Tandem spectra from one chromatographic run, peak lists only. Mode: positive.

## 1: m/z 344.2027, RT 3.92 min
strong (>30%): 238.1583 239.1638 280.2046
medium (5-30%): 281.2118 182.0956 266.1902 240.1727 282.2163 224.1435
weak (<5%): 210.1292 254.0911 267.1859 313.1758 327.0818

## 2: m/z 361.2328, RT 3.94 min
strong (>30%): 297.2339 183.1042 184.1061
medium (5-30%): 298.2323 239.1624 227.1522 238.1566 105.0647 185.1070
weak (<5%): 193.1713 200.1271 213.1419 295.1940 297.1638

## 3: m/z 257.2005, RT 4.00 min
strong (>30%): 257.1999 105.0677 187.1209
medium (5-30%): 255.1841 185.1028 153.1425 201.1449 200.1138 103.0539 186.0931 171.0919 211.1232 106.0686 197.1256

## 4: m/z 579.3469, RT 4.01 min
strong (>30%): 579.3497
medium (5-30%): 454.3249 412.3168 455.3257 413.3245 410.3463 561.2649 189.0844
weak (<5%): 150.0677 562.3195 577.2084 545.3216 577.2629 394.3047

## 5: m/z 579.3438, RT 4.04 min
strong (>30%): 579.3456 454.3312
medium (5-30%): 412.3223 576.2686 577.2577 412.2643 561.3403 455.3294 436.3135 437.3173 140.1452 413.3273 197.1052
weak (<5%): 410.3401

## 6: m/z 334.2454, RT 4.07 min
strong (>30%): 285.1933 242.1911 121.0657 233.1646 200.1393
medium (5-30%): 286.1996 243.1501 212.1460 217.1356 302.2227 117.0674 332.2018 187.0870 264.1460

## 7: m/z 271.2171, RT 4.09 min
strong (>30%): 271.2168 215.1557 105.0678
medium (5-30%): 269.1992 199.1231 124.0995 200.1351 216.1565 230.2005 111.0863 199.0862
weak (<5%): 215.1197 112.0923 198.0985

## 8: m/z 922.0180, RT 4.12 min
strong (>30%): 922.0172
medium (5-30%): 296.1176 565.9663 103.0477 272.1482 300.1606 574.0361 591.1952
weak (<5%): 728.7911

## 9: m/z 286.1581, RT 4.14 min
strong (>30%): 286.1581
medium (5-30%): 217.1328 244.1094 214.1217
weak (<5%): 218.1326 256.1106 217.0867 243.0899 174.0764 170.1037 284.1961 105.0694 245.1165 231.1493

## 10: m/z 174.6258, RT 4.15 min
strong (>30%): 113.0582 117.0581

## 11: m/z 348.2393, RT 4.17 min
strong (>30%): 348.2420 278.1638 304.1801
medium (5-30%): 234.1001 305.1793 279.1668
weak (<5%): 236.1051 278.1081 235.1122 105.0711 304.1187 306.1859 222.0991 217.0627

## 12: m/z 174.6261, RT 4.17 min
strong (>30%): 167.0667 136.0583 167.0423 105.0316

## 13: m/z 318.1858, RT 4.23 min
strong (>30%): 262.1222 318.1841
medium (5-30%): 263.1222 119.0846 181.0846 248.1065 260.1877 316.2425 144.0757 232.1066 246.1385 286.2144 215.1163 256.1160

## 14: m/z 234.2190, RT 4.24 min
strong (>30%): 167.1528 164.1425 234.2210
medium (5-30%): 97.0778 165.1335 232.2098 111.0892 181.1784 191.1578 166.1457 149.1267 164.1053
weak (<5%): 148.1061 105.0662

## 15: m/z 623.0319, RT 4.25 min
strong (>30%): 540.0065 623.0309 477.9883 558.0168
medium (5-30%): 393.9694 455.9858 475.9931 331.9541 413.9735 415.9707 541.0113 351.9614 457.9883 289.9374

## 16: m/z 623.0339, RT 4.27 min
strong (>30%): 540.0063 623.0331 477.9910 558.0152
medium (5-30%): 475.9922 393.9682 455.9862 413.9791 331.9562 415.9715 541.0123 351.9587 289.9431 457.9850

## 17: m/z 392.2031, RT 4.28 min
strong (>30%): 286.1579 328.2052
medium (5-30%): 287.1628 329.2104 314.1901 272.1401 288.1719 105.0680
weak (<5%): 245.1198 244.1156 183.0946 361.2019 105.0319 329.1580

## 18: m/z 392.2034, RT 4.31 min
strong (>30%): 328.2083 286.1594 287.1608 329.2051
medium (5-30%): 314.1925 244.1117 105.0712 245.1139 272.1344 105.0317 210.1162
weak (<5%): 209.1312 335.1727 274.1885

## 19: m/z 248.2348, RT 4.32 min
strong (>30%): 178.1592 181.1699 111.0899 248.2380 246.1273
medium (5-30%): 179.1597 193.1725 125.1067 163.1339 179.1343 180.1583 177.0933 206.1879 103.0590

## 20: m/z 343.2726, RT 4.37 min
strong (>30%): 343.2733 223.2175
medium (5-30%): 121.0606 153.1375 273.1975 224.2199 238.1636 327.0763 105.0664 280.2052
weak (<5%): 276.1057 153.0553 193.1445 273.1454

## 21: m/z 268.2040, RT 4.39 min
strong (>30%): 212.1435 198.1252 168.0821
medium (5-30%): 213.1520 266.1792 266.2027 201.1349 170.0812 167.0773 169.0845 212.0895 122.1021 210.1039 138.0931

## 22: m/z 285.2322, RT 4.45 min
strong (>30%): 285.2318 232.1136
medium (5-30%): 105.0685 215.1551 181.1660
weak (<5%): 215.1185 182.1728 244.2027 111.0846 170.1906 138.1148 283.2082 214.1354 106.0684

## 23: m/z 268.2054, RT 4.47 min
strong (>30%): 198.1271 201.1373
medium (5-30%): 199.1301 212.1449 266.2615 215.1481
weak (<5%): 183.0999 210.1957 158.0886 182.0954 266.1812 156.1733 154.1361 186.1187

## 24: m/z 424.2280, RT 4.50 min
strong (>30%): 424.2283 304.1707 255.2084 121.0661 353.2488
medium (5-30%): 253.1929 371.2518 161.1352 283.2417 213.1649 305.1687 135.1120 254.1998 372.2720

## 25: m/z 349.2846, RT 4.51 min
strong (>30%): 349.2818
medium (5-30%): 244.2049 278.1646 122.0616 279.1738 121.0646 191.1444 261.1865 243.1781 277.1361 187.1128 347.2181 347.2521 144.0479

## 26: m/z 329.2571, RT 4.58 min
strong (>30%): 329.2589 259.1815
medium (5-30%): 327.2533 273.2057 260.1826 262.1178 327.0699 152.0628 153.0685 121.0646 255.1822 153.0477 251.0444 233.0312

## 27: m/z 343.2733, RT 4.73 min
strong (>30%): 343.2701 287.2082 273.1936
medium (5-30%): 223.2157 274.1979 217.1334 327.0802 285.1378
weak (<5%): 243.1470 244.1553 341.1871 341.2609 153.1340 288.2112

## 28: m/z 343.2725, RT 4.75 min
strong (>30%): 343.2715 273.1927
medium (5-30%): 287.2088 223.2108 285.1425 341.2591 341.2047 105.0676 271.1891 217.1366 224.2091
weak (<5%): 274.2014 129.0731 203.1013

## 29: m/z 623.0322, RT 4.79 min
strong (>30%): 540.0064 623.0316 477.9895 558.0152
medium (5-30%): 475.9943 393.9692 413.9796 455.9863 415.9708 541.0103 331.9537 351.9552 289.9423 457.9820

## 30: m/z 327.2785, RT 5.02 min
strong (>30%): 327.2783
medium (5-30%): 105.0680 257.1989 223.2171
weak (<5%): 106.0742 180.1617 325.2697 228.1595 124.0951 224.2167 244.2020 258.2053 271.2149 153.1381

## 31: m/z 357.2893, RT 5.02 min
strong (>30%): 357.2879 287.2113 331.3080
medium (5-30%): 343.3018 217.1301 355.2202 288.2102 95.0617 130.0880 147.1098 355.2638 285.1375 283.2106 199.1473

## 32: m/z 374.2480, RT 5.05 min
strong (>30%): 304.1676 374.2477
medium (5-30%): 355.2626 260.1064 305.1684 330.1881 255.2046 145.1006 161.1362 203.1825 147.1211 261.1083 201.1626 372.3031

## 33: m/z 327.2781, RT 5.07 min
strong (>30%): 327.2774
medium (5-30%): 105.0679 257.2015 223.2134
weak (<5%): 244.2050 124.0989 233.0386 325.2562 228.1636 248.2002 180.1593 105.0438 153.0663 269.1985

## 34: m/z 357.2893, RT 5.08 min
strong (>30%): 357.2875
medium (5-30%): 287.2016 217.1289 331.3133 288.2139 283.2206 343.3083 185.1334 274.2126 145.1007 271.1841 287.1555
weak (<5%): 130.0860 147.1196

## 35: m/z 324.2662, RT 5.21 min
strong (>30%): 254.1893 324.2669 255.1945
medium (5-30%): 251.0462 105.0671 322.2549 143.0847 305.2889
weak (<5%): 251.1223 211.1322 233.0342 95.0611 112.0846 235.2193

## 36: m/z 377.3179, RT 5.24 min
strong (>30%): 377.3131 280.2250
medium (5-30%): 308.1411 252.1753 262.2160 281.2313 144.0767 375.2771 96.0797 309.1472 307.2364 375.2510 308.0983
weak (<5%): 223.1466

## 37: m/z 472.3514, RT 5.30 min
strong (>30%): 440.3199 441.3306
medium (5-30%): 472.3466 189.1266 159.1186 288.1736 228.1451 165.1415 257.1924 346.2539 283.2153 331.1881 290.2161 415.2185

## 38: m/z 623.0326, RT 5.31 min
strong (>30%): 540.0054 623.0313 558.0183 477.9878
medium (5-30%): 475.9939 393.9726 455.9875 415.9720 413.9737 331.9518 351.9582 541.0042 289.9459 457.9837

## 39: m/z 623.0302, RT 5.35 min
strong (>30%): 540.0068 623.0338 477.9906 558.0148
medium (5-30%): 393.9703 475.9950 331.9551 455.9867 415.9770 413.9758 541.0011 289.9415 478.9888 351.9600

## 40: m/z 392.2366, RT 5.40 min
strong (>30%): 392.2367 105.0677
medium (5-30%): 348.1713 322.1610 322.1254 288.1676
weak (<5%): 106.0738 149.0149 390.2586 204.1838 349.1641 322.2073 244.0986 103.0531

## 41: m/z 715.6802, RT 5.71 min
strong (>30%): 375.3371 363.3337
medium (5-30%): 376.3350 364.3344 376.3073 353.3564 445.1594 372.2888 342.1455 429.1745 398.3094 361.2032 377.3442 222.2140

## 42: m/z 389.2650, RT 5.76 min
strong (>30%): 389.2661
medium (5-30%): 371.2411 248.1046 320.2547 370.2403 294.2432 149.0211 208.1715 113.0412 257.2229 187.1010 186.0828 206.1182 191.0271

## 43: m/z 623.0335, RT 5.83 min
strong (>30%): 540.0050 623.0316 477.9887 558.0153
medium (5-30%): 393.9713 455.9872 475.9930 413.9764 331.9551 541.0054 415.9728 351.9591 289.9445 287.9473

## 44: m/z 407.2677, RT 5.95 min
strong (>30%): 407.2648 250.0836 264.1016 320.1635
medium (5-30%): 251.0868 265.1062 321.1689 292.1730 337.1917 207.0804 120.0839 252.0949 223.1028
weak (<5%): 294.1879

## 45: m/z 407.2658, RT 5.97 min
strong (>30%): 250.0866 407.2672 320.1606 264.1017
medium (5-30%): 321.1632 251.0906 107.0492 265.1035 337.1885 236.1022
weak (<5%): 222.0872 292.1605 207.0824 235.0791

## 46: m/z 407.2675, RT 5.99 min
strong (>30%): 407.2690 264.0981 320.1635 250.0860
medium (5-30%): 251.0862 321.1667 265.1042 107.0487 252.0969 209.0932 292.1736 222.0914
weak (<5%): 207.0770 236.1042

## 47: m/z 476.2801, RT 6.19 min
strong (>30%): 412.2806 166.0540 149.0236
medium (5-30%): 413.2878 119.0829 146.0600 117.0649 145.1029 131.0824 171.1112 158.0637 143.0553 156.0665 199.1235

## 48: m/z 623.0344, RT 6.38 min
strong (>30%): 540.0054 623.0298 477.9875 558.0175
medium (5-30%): 455.9848 393.9669 475.9933 413.9756 331.9532 415.9660 351.9633 289.9447 541.0151 457.9834

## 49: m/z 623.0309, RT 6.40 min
strong (>30%): 540.0045 623.0291 477.9903 558.0168 393.9692
medium (5-30%): 475.9933 455.9875 413.9762 415.9734 331.9547 541.0068 351.9590 457.9789 289.9427

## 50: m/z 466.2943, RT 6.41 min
strong (>30%): 136.0755 165.0543 182.0788
medium (5-30%): 123.0421 119.0467 131.0842 119.0848 159.1181 173.1293 166.0575 105.0674 161.1346 169.1024 185.1355

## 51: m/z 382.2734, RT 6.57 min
strong (>30%): 382.2712 318.2726
medium (5-30%): 367.2552 108.0438 367.2311 192.1355 136.0722 164.1042 122.0566 206.1530 178.1127 319.2810 150.0837
weak (<5%): 262.2175

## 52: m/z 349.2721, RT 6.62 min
strong (>30%): 179.1418 293.2138 349.2681 123.0799
medium (5-30%): 180.1484 151.1105 294.2135 109.0641 331.2688 147.1164 249.1838 149.0982 109.0861 161.1287

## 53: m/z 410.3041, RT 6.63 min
strong (>30%): 410.3020 130.0502 148.0609
medium (5-30%): 102.0568 95.0828 315.1537 163.1313 321.1668 392.2458 184.0753 408.2049 144.0795 218.0577 323.3515

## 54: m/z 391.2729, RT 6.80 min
strong (>30%): 391.2741 234.0919 248.1051 389.3848 304.1729
medium (5-30%): 191.0835 126.0199 236.1051 249.1163 235.0903 220.1058 219.0794 388.3856 305.1787

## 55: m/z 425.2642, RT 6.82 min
strong (>30%): 425.2619
medium (5-30%): 120.0790 121.0620 166.0890 259.2009 131.0868 145.0983 165.0536 235.2158 144.0588
weak (<5%): 423.3015 423.3914 164.1173 166.0442

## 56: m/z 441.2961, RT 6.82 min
strong (>30%): 441.2954
medium (5-30%): 204.0652
weak (<5%): 218.1436 230.1024 302.2659 240.1306 135.0915 344.2506 413.3247 105.0659 301.0814 317.2038 344.1524 251.0670

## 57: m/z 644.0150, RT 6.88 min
strong (>30%): 341.1775 342.1851
medium (5-30%): 359.1859 341.0992 343.1914
weak (<5%): 382.2118 339.2490 325.2019 347.1989 265.1924 360.1942 123.1112 341.2668 642.3535

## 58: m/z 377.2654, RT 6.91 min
strong (>30%): 120.0790 121.0639
medium (5-30%): 166.0857 377.2642 165.0963 375.2429 350.2999 149.0767 357.2424 343.2307 167.0902 104.0507
weak (<5%): 374.3759 235.2038

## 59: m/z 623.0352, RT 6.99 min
strong (>30%): 623.0317 540.0051 477.9899 558.0121
medium (5-30%): 455.9858 393.9715 475.9954 347.1945 413.9783 331.9540 415.9750 457.9806 289.9452 541.0041

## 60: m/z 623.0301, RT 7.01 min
strong (>30%): 540.0067 623.0320 477.9909 558.0168
medium (5-30%): 393.9701 475.9907 415.9730 455.9872 347.1943 413.9754 541.0109 331.9514 457.9792 478.9913

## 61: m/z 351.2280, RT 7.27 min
strong (>30%): 179.1423
medium (5-30%): 349.2585 180.1471 339.2220 331.2213 121.1027 117.0751 109.0694 193.1537 137.1492 134.0994
weak (<5%): 123.0741 151.1073 163.1170

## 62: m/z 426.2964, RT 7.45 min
strong (>30%): 188.0697 333.2737 424.3093
medium (5-30%): 334.2769 120.0757 179.1456 331.2150 105.0317 277.2110 143.0908 350.2440 424.2543 175.1590 351.2451

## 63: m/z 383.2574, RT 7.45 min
strong (>30%): 383.2585
medium (5-30%): 105.0336
weak (<5%): 319.2649 331.2167 106.0414 105.0674 105.0095 367.3362 207.1370 291.2881 110.1083 123.1133 291.2678 331.1898

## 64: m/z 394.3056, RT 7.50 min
strong (>30%): 394.3034
medium (5-30%): 203.0228 189.0083 392.3135 174.9931 326.1615 391.3228 329.1851 222.1442 185.0131
weak (<5%): 327.1600 352.2859 157.0394 217.0376

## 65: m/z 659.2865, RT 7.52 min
strong (>30%): 659.2851
medium (5-30%): 365.3014 301.2090
weak (<5%): 320.2845 656.5699 339.2778 363.2783 365.2058 366.3063 375.1822 313.2061 379.2849 331.2127 656.4860

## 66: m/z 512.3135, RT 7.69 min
strong (>30%): 512.3141 256.2631 283.2646
medium (5-30%): 228.2336 510.4532 107.0891 265.2633 257.2672 510.3638 312.2887 284.2691 104.1033 257.2451 361.2716

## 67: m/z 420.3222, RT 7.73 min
strong (>30%): 420.3236
medium (5-30%): 120.0764 321.1432 336.2963 353.2435
weak (<5%): 221.0542 318.2787 334.2820 124.1005 166.0945 337.2979 136.0776 249.2099 184.0746

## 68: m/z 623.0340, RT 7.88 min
strong (>30%): 540.0060 623.0310 477.9901 558.0219
medium (5-30%): 393.9708 475.9836 415.9705 413.9788 455.9810 540.9973 331.9603 351.9597 457.9841 539.9097

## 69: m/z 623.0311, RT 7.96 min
strong (>30%): 623.0314 540.0007 477.9875 558.0212 475.9904
medium (5-30%): 393.9686 413.9746 455.9859 351.9583 541.0096 331.9541 415.9656 289.9398 416.9616

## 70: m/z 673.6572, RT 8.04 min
strong (>30%): 348.3223 184.0724
medium (5-30%): 349.3268 185.0793
weak (<5%): 124.9981 350.3283 349.2683 338.3379 326.3366 389.3481 671.5461

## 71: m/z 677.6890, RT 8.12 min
strong (>30%): 326.3388 352.3550 184.0730
medium (5-30%): 327.3431 353.3583
weak (<5%): 256.2622 327.2259 185.0763 170.1537 200.9509 156.1373 198.1867 212.1991 257.2437

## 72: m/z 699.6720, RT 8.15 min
strong (>30%): 352.3548 374.3365
medium (5-30%): 348.3206 375.3386 349.3155 353.3593
weak (<5%): 146.9828 349.0549 184.1720 514.4482 226.9471 697.4885 639.4633 348.2523

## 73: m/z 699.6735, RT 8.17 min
strong (>30%): 352.3565 374.3360
medium (5-30%): 348.3244 375.3304 514.4507 226.9512 638.4490 697.5483 515.4631 349.3130 184.0762 639.4446 362.3327 696.5149

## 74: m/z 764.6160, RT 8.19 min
strong (>30%): 413.2654
medium (5-30%): 414.2677 184.0708 301.1377 374.3366
weak (<5%): 415.2596 185.0779 189.0176 302.1444 414.1851 158.9642 226.9508 375.3378 301.0641

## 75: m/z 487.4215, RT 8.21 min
strong (>30%): 487.4230 222.1517
medium (5-30%): 223.1576 204.1214 226.9421 485.3398
weak (<5%): 223.1295 439.3720 221.1203 216.9339

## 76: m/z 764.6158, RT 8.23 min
strong (>30%): 184.0729 413.2639 414.2639
medium (5-30%): 431.3162 185.0695 301.1415 355.2576 435.3458 216.9188 124.9997 374.3369 226.9532 431.2802 301.1143

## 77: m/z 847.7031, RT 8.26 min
strong (>30%): 435.3475 184.0717 226.9497
medium (5-30%): 436.3437 200.9567 495.3003 431.2933 437.1979 437.3528 185.0745 436.3058 135.0003 436.2695 543.3608

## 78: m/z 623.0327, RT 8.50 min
strong (>30%): 540.0067 623.0309 477.9893 558.0186 455.9895
medium (5-30%): 475.9930 393.9694 415.9693 413.9761 331.9531 541.0025 289.9445 457.9875 351.9631

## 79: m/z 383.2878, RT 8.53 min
strong (>30%): 381.3908 380.3897 184.1694
medium (5-30%): 156.1331 383.2906 198.1848 170.1527 199.1809 240.2341 226.2168 311.3118 171.1622 255.2409 212.1974

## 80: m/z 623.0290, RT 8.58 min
strong (>30%): 623.0298 540.0071 477.9896 558.0101
medium (5-30%): 393.9712 475.9906 455.9826 457.9788 413.9799 415.9644 331.9504 289.9503 351.9612 539.9200

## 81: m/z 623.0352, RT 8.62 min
strong (>30%): 540.0038 623.0352 558.0206 477.9873
medium (5-30%): 393.9706 413.9791 455.9781 415.9747 475.9926 541.0161 331.9607 559.0219 351.9543 395.9639

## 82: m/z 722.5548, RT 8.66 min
strong (>30%): 722.5526 184.0697
medium (5-30%): 216.9215 383.2955 226.9475 720.5757 655.4648 719.6244 174.9537 200.9546 158.9610 161.1292 719.5060 720.5298

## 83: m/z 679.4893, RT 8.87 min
strong (>30%): 200.9541 679.4869
medium (5-30%): 349.2127 397.2343 677.6017 336.9221 309.2516 184.0717 676.6006 677.5298 109.1013 226.9484 675.5801 677.4660

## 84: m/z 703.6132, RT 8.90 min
strong (>30%): 703.6104
medium (5-30%): 335.2717 226.9504 701.5016 701.5540
weak (<5%): 701.6056 700.5137 337.2889 701.6544 336.2659 337.2475 532.4818 533.4739 226.9232

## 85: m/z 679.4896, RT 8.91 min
strong (>30%): 679.4905
medium (5-30%): 677.6137 397.2271 367.2262 309.2590 411.3162 677.5657 398.2346 677.4937 676.5682 676.5203 349.2107 200.9400 677.4534

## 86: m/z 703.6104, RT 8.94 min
strong (>30%): 703.6108
medium (5-30%): 335.2663 226.9505
weak (<5%): 701.6716 367.2250 200.9540 158.9591 336.2728 700.5551 337.2658 701.5540 339.2859 335.1978 700.6459

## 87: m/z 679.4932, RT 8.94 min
strong (>30%): 679.4924 200.9519
medium (5-30%): 677.5997 397.2264 677.4733 411.3263 367.2204 226.9360 677.5175 184.0741 676.5271 309.2521 313.2645 676.6000

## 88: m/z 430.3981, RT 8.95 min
strong (>30%): 430.3961 165.0914 158.9620
medium (5-30%): 191.1052 177.0912 163.1112 226.9526 205.1173 149.0939 219.1257 165.0596 173.0961 177.1298 159.1156

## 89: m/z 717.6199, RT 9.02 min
strong (>30%): 717.6268
medium (5-30%): 349.2887 200.9535 310.9345 158.9641 715.5170
weak (<5%): 226.9473 715.5995 435.2468 436.2590 174.9476 349.2431 580.4828 310.8342

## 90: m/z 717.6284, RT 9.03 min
strong (>30%): 717.6258
medium (5-30%): 349.2787
weak (<5%): 226.9502 435.2434 350.2903 715.6146 310.9237 200.9532 174.9544 351.2934 242.9411 174.9068 436.2513 714.5872

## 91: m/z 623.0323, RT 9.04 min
strong (>30%): 540.0063 623.0327 477.9918
medium (5-30%): 558.0158 475.9984 393.9710 621.4599 455.9861 226.9481 216.9211 158.9635 299.2003 340.3503 341.3593

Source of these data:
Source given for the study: animalia
Mass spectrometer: maXis
Preparation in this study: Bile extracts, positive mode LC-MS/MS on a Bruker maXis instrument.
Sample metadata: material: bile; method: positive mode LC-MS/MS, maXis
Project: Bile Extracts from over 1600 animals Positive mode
